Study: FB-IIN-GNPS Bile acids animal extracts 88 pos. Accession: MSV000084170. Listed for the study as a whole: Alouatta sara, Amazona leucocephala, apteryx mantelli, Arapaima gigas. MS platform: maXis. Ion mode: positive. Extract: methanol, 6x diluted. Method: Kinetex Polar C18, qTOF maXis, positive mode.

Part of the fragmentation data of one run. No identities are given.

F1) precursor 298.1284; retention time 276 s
m/z | 105.070 | 107.086 | 123.116 | 126.025 | 149.133 | 159.115 | 161.131 | 173.131 | 179.942 | 195.950 | 197.952 | 199.947 | 213.960 | 215.962 | 217.958 | 237.078 | 253.195 | 253.987 | 255.205 | 278.122 | 284.070
I | 14 | 20 | 9 | 8 | 9 | 8 | 18 | 8 | 7 | 11 | 31 | 15 | 10 | 100 | 12 | 7 | 8 | 7 | 7 | 8 | 15

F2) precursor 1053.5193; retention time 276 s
m/z | 464.283 | 465.292 | 504.274 | 516.204 | 517.202 | 518.202 | 519.204 | 520.206 | 522.284 | 523.292 | 536.215 | 537.214 | 544.264 | 554.215 | 966.526 | 981.481 | 982.484 | 999.490 | 1000.474 | 1035.519 | 1036.533 | 1053.519
I | 28 | 7 | 11 | 8 | 8 | 100 | 34 | 13 | 28 | 7 | 12 | 6 | 15 | 8 | 7 | 17 | 9 | 6 | 5 | 5 | 4 | 4

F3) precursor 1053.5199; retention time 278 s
m/z | 464.281 | 465.285 | 466.295 | 486.258 | 504.270 | 517.202 | 518.202 | 519.208 | 520.198 | 522.284 | 523.286 | 536.210 | 537.222 | 544.269 | 554.220 | 981.479 | 982.494 | 1017.524 | 1018.513 | 1035.498 | 1036.525 | 1053.525
I | 24 | 12 | 7 | 10 | 11 | 9 | 100 | 37 | 15 | 39 | 8 | 17 | 7 | 17 | 20 | 26 | 9 | 10 | 6 | 11 | 6 | 15

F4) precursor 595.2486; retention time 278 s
m/z | 516.202 | 518.202 | 519.205 | 520.202 | 534.220 | 536.213 | 537.217 | 538.217 | 538.250 | 554.226 | 555.226 | 556.222
I | 6 | 100 | 30 | 14 | 6 | 33 | 13 | 5 | 9 | 17 | 6 | 6

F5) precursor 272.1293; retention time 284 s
m/z | 95.087 | 97.105 | 105.069 | 131.976 | 139.077 | 145.106 | 145.987 | 147.969 | 165.000 | 165.978 | 173.130 | 195.136 | 196.144 | 203.997 | 211.144 | 212.242 | 224.104 | 225.163 | 253.198 | 255.157 | 256.263 | 270.192
I | 27 | 14 | 16 | 52 | 16 | 19 | 19 | 35 | 15 | 41 | 20 | 95 | 27 | 20 | 18 | 16 | 19 | 17 | 18 | 14 | 100 | 20

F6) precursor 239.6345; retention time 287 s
m/z | 105.069 | 107.089 | 109.100 | 119.089 | 121.066 | 126.022 | 128.017 | 131.086 | 133.099 | 147.081 | 147.114 | 149.097 | 157.096 | 161.130 | 163.112 | 173.096 | 173.133 | 175.113 | 185.130 | 189.135 | 189.166 | 215.139
I | 11 | 13 | 8 | 12 | 8 | 100 | 9 | 11 | 30 | 10 | 11 | 9 | 9 | 9 | 11 | 14 | 10 | 12 | 13 | 9 | 17 | 9

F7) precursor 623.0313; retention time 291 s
m/z | 287.947 | 289.944 | 290.927 | 291.939 | 331.953 | 351.960 | 353.956 | 373.964 | 391.975 | 393.970 | 395.968 | 413.976 | 415.972 | 455.988 | 457.983 | 475.994 | 477.990 | 478.985 | 540.005 | 541.010 | 558.017 | 623.030
I | 4 | 7 | 4 | 5 | 12 | 9 | 6 | 4 | 4 | 22 | 4 | 14 | 14 | 20 | 6 | 21 | 36 | 5 | 99 | 10 | 31 | 100

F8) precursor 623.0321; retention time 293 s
m/z | 287.947 | 289.943 | 290.928 | 331.953 | 351.960 | 393.969 | 395.966 | 413.978 | 415.971 | 455.987 | 457.983 | 475.994 | 477.989 | 478.987 | 540.006 | 541.007 | 558.016 | 623.031
I | 5 | 7 | 4 | 12 | 7 | 19 | 5 | 16 | 15 | 17 | 6 | 24 | 38 | 4 | 99 | 12 | 31 | 100

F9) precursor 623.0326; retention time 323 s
m/z | 289.943 | 311.947 | 331.954 | 351.960 | 353.956 | 393.970 | 413.976 | 415.972 | 455.988 | 457.984 | 475.994 | 477.989 | 478.990 | 540.006 | 541.008 | 558.017 | 559.019 | 623.032
I | 7 | 4 | 10 | 8 | 5 | 19 | 14 | 13 | 17 | 6 | 22 | 39 | 5 | 99 | 11 | 30 | 5 | 100

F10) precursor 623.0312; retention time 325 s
m/z | 269.936 | 289.942 | 290.927 | 329.956 | 331.955 | 351.959 | 353.956 | 373.966 | 393.971 | 395.968 | 413.976 | 415.973 | 455.987 | 457.982 | 475.994 | 477.990 | 478.988 | 540.006 | 541.007 | 558.018 | 559.017 | 623.032
I | 5 | 7 | 4 | 4 | 12 | 8 | 5 | 5 | 21 | 4 | 14 | 14 | 19 | 6 | 19 | 39 | 4 | 96 | 13 | 32 | 4 | 100

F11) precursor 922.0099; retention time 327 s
m/z | 252.271 | 264.271 | 282.279 | 283.283 | 300.291 | 622.018 | 789.986 | 922.012
I | 2 | 2 | 38 | 7 | 3 | 2 | 2 | 100

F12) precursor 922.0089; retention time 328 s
m/z | 153.086 | 211.037 | 211.206 | 252.270 | 264.266 | 282.278 | 283.277 | 300.286 | 566.936 | 677.998 | 731.929 | 789.961 | 791.004 | 816.124 | 922.009
I | 1 | 1 | 1 | 1 | 1 | 11 | 4 | 1 | 1 | 2 | 1 | 1 | 1 | 1 | 100

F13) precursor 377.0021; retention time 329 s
m/z | 121.100 | 133.103 | 135.117 | 147.116 | 161.134 | 175.145 | 177.128 | 181.122 | 189.127 | 193.124 | 195.138 | 201.162 | 203.176 | 217.190 | 221.151 | 229.164 | 243.209 | 247.168 | 275.200 | 339.270 | 357.279 | 358.285
I | 14 | 10 | 17 | 18 | 16 | 9 | 9 | 13 | 10 | 10 | 26 | 18 | 11 | 10 | 14 | 9 | 13 | 10 | 15 | 9 | 100 | 25

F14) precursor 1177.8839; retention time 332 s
m/z | 357.278 | 358.282 | 375.290
I | 100 | 29 | 12

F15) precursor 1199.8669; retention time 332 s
m/z | 415.282 | 416.285 | 417.291 | 433.294 | 434.298
I | 100 | 37 | 6 | 29 | 6

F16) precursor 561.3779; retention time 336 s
m/z | 121.103 | 141.019 | 148.004 | 159.115 | 173.130 | 175.148 | 201.167 | 213.163 | 216.178 | 233.227 | 239.179 | 241.197 | 253.193 | 254.203 | 255.210 | 256.213 | 285.259 | 367.332 | 368.338 | 385.351 | 484.250 | 502.254
I | 10 | 21 | 42 | 9 | 8 | 10 | 8 | 16 | 10 | 9 | 9 | 18 | 31 | 28 | 100 | 20 | 11 | 82 | 28 | 12 | 30 | 8

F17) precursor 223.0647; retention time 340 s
m/z | 97.968 | 131.974 | 132.959 | 136.074 | 149.031 | 151.041 | 169.035 | 170.032 | 174.997 | 191.000 | 207.034 | 208.034 | 209.009 | 210.006
I | 29 | 36 | 42 | 33 | 24 | 22 | 64 | 24 | 22 | 100 | 49 | 22 | 57 | 24

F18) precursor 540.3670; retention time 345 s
m/z | 104.109 | 105.070 | 120.084 | 124.999 | 135.119 | 149.134 | 161.132 | 166.086 | 184.074 | 201.169 | 215.176 | 248.127 | 321.257 | 339.268 | 504.347
I | 7 | 4 | 6 | 8 | 7 | 7 | 8 | 34 | 100 | 6 | 6 | 8 | 7 | 6 | 10

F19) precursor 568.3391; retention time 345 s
m/z | 104.108 | 146.983 | 184.072 | 185.130 | 311.297 | 362.021 | 507.252 | 508.261 | 509.260
I | 13 | 8 | 100 | 5 | 4 | 4 | 16 | 6 | 6

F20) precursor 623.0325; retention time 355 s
m/z | 289.942 | 329.959 | 331.955 | 333.948 | 351.960 | 353.957 | 393.971 | 413.976 | 415.971 | 455.988 | 457.985 | 475.993 | 477.990 | 478.985 | 540.006 | 541.008 | 558.017 | 559.018 | 623.031
I | 6 | 4 | 11 | 4 | 9 | 5 | 21 | 17 | 13 | 17 | 6 | 22 | 41 | 5 | 95 | 12 | 34 | 4 | 100

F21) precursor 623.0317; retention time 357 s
m/z | 289.944 | 331.954 | 333.950 | 351.960 | 373.966 | 393.970 | 395.966 | 413.977 | 415.974 | 455.987 | 457.984 | 475.995 | 477.988 | 478.989 | 540.006 | 541.009 | 558.016 | 559.022 | 623.031
I | 5 | 12 | 4 | 7 | 5 | 20 | 4 | 13 | 14 | 18 | 6 | 23 | 36 | 4 | 100 | 11 | 31 | 4 | 96

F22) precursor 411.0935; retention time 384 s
m/z | 114.092 | 128.002 | 134.965 | 167.049 | 170.987 | 203.959 | 225.047 | 260.186 | 283.044 | 290.924 | 343.202 | 352.169 | 411.096
I | 5 | 6 | 5 | 5 | 7 | 7 | 11 | 5 | 5 | 5 | 5 | 5 | 100

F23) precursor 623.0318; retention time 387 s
m/z | 289.944 | 290.927 | 331.954 | 351.960 | 393.970 | 395.963 | 413.978 | 415.973 | 455.988 | 457.985 | 475.994 | 477.988 | 478.988 | 540.007 | 541.007 | 558.016 | 623.033
I | 6 | 4 | 11 | 8 | 18 | 4 | 13 | 12 | 16 | 6 | 19 | 36 | 4 | 100 | 12 | 33 | 85

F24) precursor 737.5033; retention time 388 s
m/z | 184.073 | 185.077 | 552.223 | 552.877 | 622.033 | 737.501
I | 62 | 11 | 6 | 6 | 8 | 100

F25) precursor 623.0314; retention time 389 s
m/z | 287.947 | 289.943 | 290.928 | 331.954 | 351.959 | 353.954 | 373.962 | 393.971 | 395.967 | 413.977 | 415.973 | 455.988 | 457.981 | 475.994 | 477.989 | 478.986 | 540.006 | 541.009 | 558.016 | 623.033
I | 5 | 6 | 4 | 12 | 7 | 6 | 4 | 20 | 5 | 14 | 13 | 20 | 5 | 25 | 40 | 4 | 100 | 14 | 33 | 94

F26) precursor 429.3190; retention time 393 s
m/z | 115.963 | 125.000 | 138.034 | 149.133 | 163.016 | 195.011 | 198.955 | 239.971 | 270.967 | 271.064 | 278.962 | 311.293 | 312.301 | 324.330 | 325.332 | 344.970 | 354.824 | 429.318
I | 1 | 2 | 1 | 1 | 1 | 1 | 1 | 1 | 1 | 3 | 1 | 12 | 2 | 7 | 3 | 2 | 1 | 100

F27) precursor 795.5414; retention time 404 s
m/z | 109.099 | 170.971 | 184.071 | 185.073 | 225.958 | 292.089 | 320.232 | 520.010 | 539.997 | 602.017 | 622.023 | 691.934 | 709.961 | 711.928 | 712.924 | 713.938 | 727.984 | 729.933 | 730.931 | 731.934 | 748.946 | 795.543
I | 3 | 3 | 13 | 3 | 3 | 3 | 3 | 3 | 4 | 5 | 3 | 4 | 3 | 11 | 3 | 6 | 3 | 11 | 3 | 5 | 4 | 100

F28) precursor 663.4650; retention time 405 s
m/z | 133.085 | 184.074 | 663.466
I | 1 | 1 | 100

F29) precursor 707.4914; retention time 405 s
m/z | 102.066 | 177.112 | 184.074 | 239.157 | 319.027 | 430.407 | 485.155 | 502.995 | 505.133 | 506.349 | 557.157 | 707.492
I | 1 | 1 | 3 | 1 | 1 | 1 | 1 | 1 | 1 | 1 | 1 | 100

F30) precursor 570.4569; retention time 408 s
m/z | 133.086 | 134.090 | 177.112 | 178.115 | 283.180 | 327.206 | 371.227 | 372.231 | 509.272 | 531.259 | 532.267
I | 100 | 14 | 36 | 8 | 10 | 5 | 48 | 12 | 6 | 9 | 5

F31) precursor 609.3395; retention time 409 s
m/z | 133.089 | 185.083 | 204.095 | 209.028 | 260.876 | 359.167 | 453.101 | 465.353 | 506.356 | 510.294 | 526.343 | 580.275 | 607.324 | 609.341
I | 1 | 1 | 1 | 1 | 1 | 2 | 1 | 1 | 1 | 1 | 1 | 1 | 2 | 100

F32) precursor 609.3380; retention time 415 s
m/z | 172.003 | 176.147 | 239.096 | 250.147 | 262.897 | 283.256 | 365.337 | 545.083 | 607.320 | 609.340
I | 3 | 3 | 3 | 3 | 3 | 5 | 3 | 3 | 4 | 100

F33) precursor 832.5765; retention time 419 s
m/z | 146.982 | 184.075 | 185.079 | 267.264 | 628.535 | 649.523 | 650.524 | 773.521 | 774.517 | 832.576
I | 20 | 100 | 11 | 4 | 4 | 17 | 8 | 10 | 6 | 15

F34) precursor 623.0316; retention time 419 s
m/z | 269.938 | 287.949 | 289.944 | 291.938 | 331.954 | 351.961 | 373.964 | 393.970 | 395.968 | 411.982 | 413.978 | 415.973 | 455.988 | 457.985 | 475.994 | 477.990 | 540.007 | 541.007 | 558.016 | 623.032
I | 4 | 5 | 6 | 5 | 13 | 9 | 4 | 26 | 4 | 4 | 17 | 12 | 19 | 6 | 22 | 40 | 100 | 12 | 32 | 100

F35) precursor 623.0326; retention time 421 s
m/z | 269.937 | 287.946 | 289.943 | 291.942 | 311.949 | 329.960 | 331.954 | 333.948 | 351.959 | 353.954 | 393.970 | 413.977 | 415.973 | 455.988 | 457.985 | 475.993 | 477.990 | 540.006 | 541.011 | 558.016 | 559.024 | 623.032
I | 6 | 7 | 8 | 4 | 4 | 5 | 12 | 4 | 9 | 6 | 19 | 17 | 13 | 20 | 6 | 24 | 39 | 100 | 14 | 36 | 5 | 99

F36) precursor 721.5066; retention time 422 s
m/z | 133.083 | 177.118 | 184.071 | 274.037 | 361.191 | 478.340 | 503.301 | 622.039 | 718.559 | 721.509
I | 3 | 2 | 4 | 2 | 2 | 2 | 2 | 2 | 2 | 100

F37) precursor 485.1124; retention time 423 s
m/z | 104.106 | 167.053 | 223.064 | 224.063 | 225.045 | 226.046 | 227.041 | 228.042 | 229.025 | 281.049 | 285.042 | 286.010 | 289.018 | 299.062 | 300.062 | 301.064 | 302.061 | 305.021 | 327.161 | 355.067 | 357.066 | 485.115
I | 2 | 4 | 15 | 5 | 20 | 16 | 24 | 3 | 4 | 3 | 2 | 3 | 2 | 10 | 7 | 17 | 17 | 2 | 4 | 2 | 5 | 100

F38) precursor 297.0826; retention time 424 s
m/z | 149.137 | 212.134 | 215.054 | 225.041 | 265.024 | 266.998 | 267.996 | 268.991 | 281.053 | 283.032 | 284.030 | 285.031
I | 6 | 5 | 6 | 17 | 13 | 26 | 8 | 5 | 21 | 100 | 23 | 8

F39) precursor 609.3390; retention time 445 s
m/z | 229.928 | 283.271 | 347.197 | 432.341 | 607.365 | 609.339
I | 1 | 2 | 2 | 1 | 2 | 100

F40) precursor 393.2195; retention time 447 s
m/z | 165.033 | 174.992 | 179.052 | 189.006 | 249.080 | 271.099 | 281.110 | 283.099 | 307.135 | 309.151 | 311.171 | 323.132 | 325.146 | 326.153 | 327.162 | 328.169 | 329.176 | 330.173 | 347.188 | 348.192 | 365.199 | 366.201
I | 5 | 9 | 6 | 7 | 6 | 10 | 6 | 8 | 31 | 17 | 18 | 9 | 28 | 8 | 88 | 21 | 51 | 8 | 100 | 16 | 24 | 7

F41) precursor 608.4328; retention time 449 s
m/z | 145.007 | 329.176 | 347.188 | 605.429
I | 40 | 40 | 100 | 57

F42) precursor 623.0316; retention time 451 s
m/z | 289.942 | 329.957 | 331.953 | 351.961 | 353.958 | 373.965 | 393.970 | 413.979 | 415.973 | 455.987 | 457.984 | 475.992 | 477.990 | 478.985 | 540.006 | 541.008 | 558.017 | 559.017 | 623.032
I | 6 | 4 | 13 | 8 | 4 | 5 | 23 | 16 | 15 | 20 | 8 | 24 | 44 | 4 | 100 | 12 | 35 | 4 | 94

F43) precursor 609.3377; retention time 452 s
m/z | 191.065 | 222.145 | 285.010 | 303.126 | 353.261 | 359.160 | 367.023 | 391.217 | 607.342 | 609.338
I | 1 | 2 | 2 | 1 | 1 | 2 | 1 | 1 | 1 | 100

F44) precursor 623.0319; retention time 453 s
m/z | 289.943 | 291.941 | 331.956 | 351.959 | 353.956 | 355.192 | 356.195 | 393.971 | 413.976 | 415.974 | 455.987 | 457.983 | 475.995 | 477.989 | 478.987 | 540.007 | 541.010 | 558.017 | 623.032
I | 5 | 4 | 9 | 7 | 5 | 8 | 5 | 19 | 11 | 13 | 17 | 6 | 20 | 37 | 4 | 95 | 12 | 31 | 100

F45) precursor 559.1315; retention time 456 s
m/z | 223.061 | 224.062 | 225.056 | 226.046 | 227.040 | 283.041 | 285.008 | 286.011 | 287.007 | 299.063 | 300.063 | 301.057 | 302.058 | 305.018 | 355.073 | 356.064 | 357.069 | 358.068 | 373.097 | 374.089 | 375.081 | 559.131
I | 10 | 3 | 9 | 5 | 6 | 2 | 3 | 3 | 9 | 6 | 7 | 7 | 5 | 5 | 4 | 4 | 12 | 4 | 2 | 2 | 2 | 100

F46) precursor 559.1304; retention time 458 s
m/z | 207.029 | 209.029 | 223.064 | 224.063 | 225.059 | 226.046 | 227.040 | 285.012 | 286.009 | 287.007 | 288.009 | 299.061 | 300.056 | 301.061 | 302.061 | 305.018 | 355.073 | 356.068 | 357.069 | 358.068 | 359.071 | 559.132
I | 2 | 3 | 12 | 9 | 11 | 6 | 6 | 3 | 6 | 11 | 3 | 7 | 3 | 16 | 5 | 4 | 7 | 7 | 10 | 5 | 4 | 100

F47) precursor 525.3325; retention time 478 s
m/z | 104.110 | 184.069 | 252.968 | 258.097 | 270.325 | 522.559 | 522.601 | 523.401 | 523.596 | 525.334
I | 7 | 12 | 6 | 6 | 6 | 6 | 10 | 6 | 22 | 100

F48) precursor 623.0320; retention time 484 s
m/z | 269.939 | 287.946 | 289.944 | 329.959 | 331.955 | 351.959 | 353.955 | 373.964 | 393.970 | 395.964 | 413.976 | 415.972 | 455.987 | 457.983 | 475.993 | 477.990 | 478.993 | 540.006 | 541.008 | 558.015 | 559.016 | 623.032
I | 4 | 4 | 6 | 4 | 9 | 8 | 4 | 4 | 16 | 5 | 11 | 13 | 19 | 6 | 19 | 38 | 4 | 94 | 12 | 28 | 4 | 100

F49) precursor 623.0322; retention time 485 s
m/z | 289.942 | 331.952 | 351.959 | 393.970 | 413.976 | 415.973 | 455.987 | 457.981 | 475.994 | 477.989 | 478.988 | 540.005 | 541.008 | 558.017 | 623.033
I | 6 | 8 | 7 | 18 | 11 | 12 | 19 | 5 | 18 | 34 | 5 | 100 | 11 | 30 | 89

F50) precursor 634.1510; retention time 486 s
m/z | 223.064 | 224.065 | 225.060 | 226.059 | 227.043 | 285.011 | 286.011 | 287.005 | 300.064 | 301.060 | 302.063 | 355.066 | 356.071 | 357.069 | 358.068 | 359.066 | 360.028 | 361.025 | 362.027 | 373.094 | 374.095 | 634.150
I | 5 | 2 | 6 | 3 | 3 | 3 | 3 | 5 | 3 | 7 | 5 | 2 | 5 | 10 | 11 | 5 | 3 | 4 | 2 | 3 | 3 | 100

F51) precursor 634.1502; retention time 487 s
m/z | 167.053 | 223.064 | 224.063 | 225.053 | 226.041 | 227.042 | 285.007 | 287.012 | 288.008 | 299.064 | 300.066 | 301.058 | 302.063 | 355.069 | 356.072 | 357.068 | 358.071 | 359.026 | 359.065 | 361.026 | 375.088 | 634.150
I | 3 | 4 | 3 | 6 | 4 | 5 | 4 | 4 | 3 | 6 | 3 | 8 | 3 | 5 | 6 | 19 | 12 | 3 | 6 | 7 | 3 | 100

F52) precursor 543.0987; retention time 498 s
m/z | 123.122 | 149.140 | 167.053 | 175.007 | 191.105 | 195.003 | 223.067 | 224.067 | 225.043 | 226.042 | 227.049 | 254.253 | 256.266 | 283.257 | 299.062 | 300.059 | 301.060 | 302.069 | 311.300 | 443.348 | 540.537 | 543.100
I | 3 | 3 | 4 | 2 | 2 | 2 | 4 | 5 | 9 | 7 | 4 | 2 | 3 | 5 | 6 | 5 | 9 | 4 | 3 | 2 | 7 | 100

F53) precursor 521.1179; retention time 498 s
m/z | 127.149 | 148.004 | 150.049 | 167.058 | 169.052 | 207.029 | 223.063 | 224.065 | 225.043 | 226.042 | 227.024 | 239.085 | 248.919 | 281.048 | 283.030 | 299.062 | 300.061 | 301.059 | 344.980 | 359.023 | 418.996 | 486.267
I | 6 | 10 | 5 | 17 | 7 | 8 | 42 | 7 | 90 | 17 | 10 | 7 | 5 | 13 | 8 | 100 | 32 | 15 | 14 | 5 | 6 | 10

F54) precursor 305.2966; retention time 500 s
m/z | 123.094 | 133.099 | 135.093 | 148.105 | 159.060 | 232.920 | 286.246 | 292.269 | 303.318 | 305.297
I | 14 | 5 | 5 | 5 | 6 | 5 | 5 | 5 | 6 | 100

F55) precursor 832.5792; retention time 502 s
m/z | 146.980 | 184.073 | 185.080 | 341.308 | 627.541 | 649.516 | 650.517 | 773.512 | 832.584
I | 24 | 100 | 7 | 5 | 5 | 25 | 8 | 11 | 6

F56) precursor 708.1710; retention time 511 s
m/z | 167.055 | 223.064 | 224.068 | 225.045 | 285.013 | 286.011 | 299.064 | 300.064 | 301.059 | 302.058 | 355.071 | 356.072 | 357.068 | 358.068 | 359.028 | 359.065 | 360.030 | 361.027 | 362.027 | 373.104 | 374.092 | 708.169
I | 2 | 3 | 3 | 3 | 2 | 2 | 4 | 4 | 6 | 3 | 6 | 3 | 12 | 5 | 4 | 3 | 3 | 6 | 5 | 3 | 2 | 100

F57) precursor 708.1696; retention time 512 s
m/z | 223.063 | 224.063 | 225.058 | 227.039 | 285.008 | 287.008 | 299.060 | 300.064 | 301.060 | 302.058 | 355.069 | 356.072 | 357.068 | 358.070 | 359.027 | 359.067 | 360.029 | 361.029 | 362.026 | 373.097 | 374.093 | 708.170
I | 5 | 3 | 3 | 3 | 4 | 3 | 7 | 5 | 6 | 3 | 7 | 7 | 11 | 6 | 3 | 4 | 5 | 6 | 4 | 3 | 2 | 100

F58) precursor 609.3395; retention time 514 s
m/z | 181.166 | 190.100 | 247.214 | 285.102 | 299.295 | 310.318 | 323.300 | 606.450 | 607.461 | 609.342
I | 6 | 5 | 10 | 6 | 6 | 6 | 6 | 5 | 12 | 100

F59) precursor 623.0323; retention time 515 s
m/z | 289.944 | 291.941 | 329.958 | 331.954 | 351.959 | 353.954 | 393.970 | 413.976 | 415.973 | 455.988 | 457.983 | 475.993 | 477.989 | 478.987 | 540.006 | 541.010 | 558.016 | 623.032
I | 6 | 4 | 4 | 10 | 8 | 4 | 23 | 15 | 13 | 19 | 5 | 21 | 33 | 5 | 95 | 13 | 32 | 100

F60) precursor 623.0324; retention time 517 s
m/z | 287.949 | 289.942 | 331.954 | 351.961 | 353.956 | 393.970 | 395.969 | 413.977 | 415.973 | 455.988 | 457.982 | 475.993 | 477.988 | 540.006 | 541.010 | 558.017 | 559.021 | 623.032
I | 4 | 6 | 12 | 8 | 4 | 20 | 5 | 15 | 14 | 21 | 6 | 23 | 38 | 100 | 13 | 33 | 4 | 99

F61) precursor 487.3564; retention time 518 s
m/z | 259.109 | 277.123 | 278.125 | 319.170 | 320.171 | 487.359
I | 8 | 100 | 16 | 29 | 8 | 9

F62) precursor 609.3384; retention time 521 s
m/z | 130.160 | 223.072 | 267.994 | 299.057 | 303.014 | 309.295 | 355.067 | 385.092 | 606.424 | 607.323 | 609.341
I | 3 | 4 | 2 | 7 | 2 | 2 | 5 | 2 | 6 | 2 | 100

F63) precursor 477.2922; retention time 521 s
m/z | 100.109 | 211.202 | 253.042 | 254.051 | 271.053 | 309.107 | 365.167 | 366.188
I | 6 | 5 | 100 | 5 | 10 | 52 | 16 | 7
